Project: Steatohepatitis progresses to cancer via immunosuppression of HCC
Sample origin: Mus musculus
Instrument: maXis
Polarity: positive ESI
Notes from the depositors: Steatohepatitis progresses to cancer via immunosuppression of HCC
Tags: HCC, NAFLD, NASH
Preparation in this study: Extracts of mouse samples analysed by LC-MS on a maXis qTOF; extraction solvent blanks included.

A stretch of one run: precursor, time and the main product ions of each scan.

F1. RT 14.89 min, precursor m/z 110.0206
#m/z	Rel. Int. %
78.000	15.9
86.008	5.1
87.005	100.0
88.006	3.4
95.013	4.2
96.010	49.5
97.011	5.0
98.016	5.1
99.013	34.1
99.948	5.5
105.015	5.8
108.018	3.1
110.021	3.4

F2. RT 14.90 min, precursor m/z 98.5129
#m/z	Rel. Int. %
78.001	7.0
86.008	4.9
87.005	100.0
88.006	4.6
90.947	5.6
95.013	4.7
96.010	60.3
97.012	9.8

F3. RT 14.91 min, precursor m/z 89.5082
#m/z	Rel. Int. %
78.001	12.7
86.007	8.1
87.006	100.0

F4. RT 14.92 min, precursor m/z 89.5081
#m/z	Rel. Int. %
78.000	14.0
86.008	11.5
87.005	100.0

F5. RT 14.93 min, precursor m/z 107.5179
#m/z	Rel. Int. %
75.015	9.8
77.003	5.5
81.999	3.8
84.015	25.4
86.008	100.0
87.005	13.6
88.952	16.4
90.947	10.1
93.022	42.6
95.014	14.9
96.010	13.4
97.954	6.5
98.072	5.8
104.017	6.5

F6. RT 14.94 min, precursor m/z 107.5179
#m/z	Rel. Int. %
75.013	13.7
77.002	32.5
84.016	50.0
86.008	96.1
87.005	24.4
88.944	12.8
93.022	100.0
95.012	63.7
96.008	23.1
96.023	13.7
97.955	8.5
98.016	13.7
105.033	25.6

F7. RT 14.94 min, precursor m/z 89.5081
#m/z	Rel. Int. %
78.000	8.5
86.008	6.8
87.006	100.0

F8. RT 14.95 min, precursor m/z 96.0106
#m/z	Rel. Int. %
78.000	18.0
86.008	15.9
87.006	100.0
96.011	47.8

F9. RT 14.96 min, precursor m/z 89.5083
#m/z	Rel. Int. %
78.001	12.0
86.008	6.9
87.006	100.0

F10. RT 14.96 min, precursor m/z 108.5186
#m/z	Rel. Int. %
78.000	16.1
81.940	3.4
86.008	8.4
87.006	100.0
88.006	4.7
90.949	6.8
95.013	3.8
96.011	38.5
97.011	5.1
97.954	3.3
99.014	3.7
99.949	23.7

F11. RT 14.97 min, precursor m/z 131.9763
#m/z	Rel. Int. %
86.097	43.8
87.005	22.9
88.006	12.4
90.905	15.6
90.949	95.2
96.010	10.4
97.010	16.9
100.946	18.0
108.958	12.6
110.020	11.7
111.969	10.3
113.964	100.0
115.967	17.6
131.975	66.0

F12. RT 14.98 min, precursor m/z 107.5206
#m/z	Rel. Int. %
78.000	12.0
86.008	9.0
87.006	100.0
95.014	4.2
96.011	33.1
99.949	9.6
105.016	3.6

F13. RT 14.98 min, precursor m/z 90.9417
#m/z	Rel. Int. %
78.000	15.3
87.005	100.0
88.005	4.1

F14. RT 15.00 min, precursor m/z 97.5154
#m/z	Rel. Int. %
78.000	8.7
81.939	3.6
86.009	6.5
87.006	100.0
90.949	18.5
96.011	33.1

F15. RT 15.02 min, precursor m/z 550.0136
#m/z	Rel. Int. %
115.960	8.3
133.970	11.2
239.093	5.9
247.942	5.1
470.981	14.6
518.009	9.0
526.497	9.3
526.994	100.0
527.450	5.4
527.495	20.2
527.997	10.3
528.989	5.3
538.498	8.9
538.995	5.6
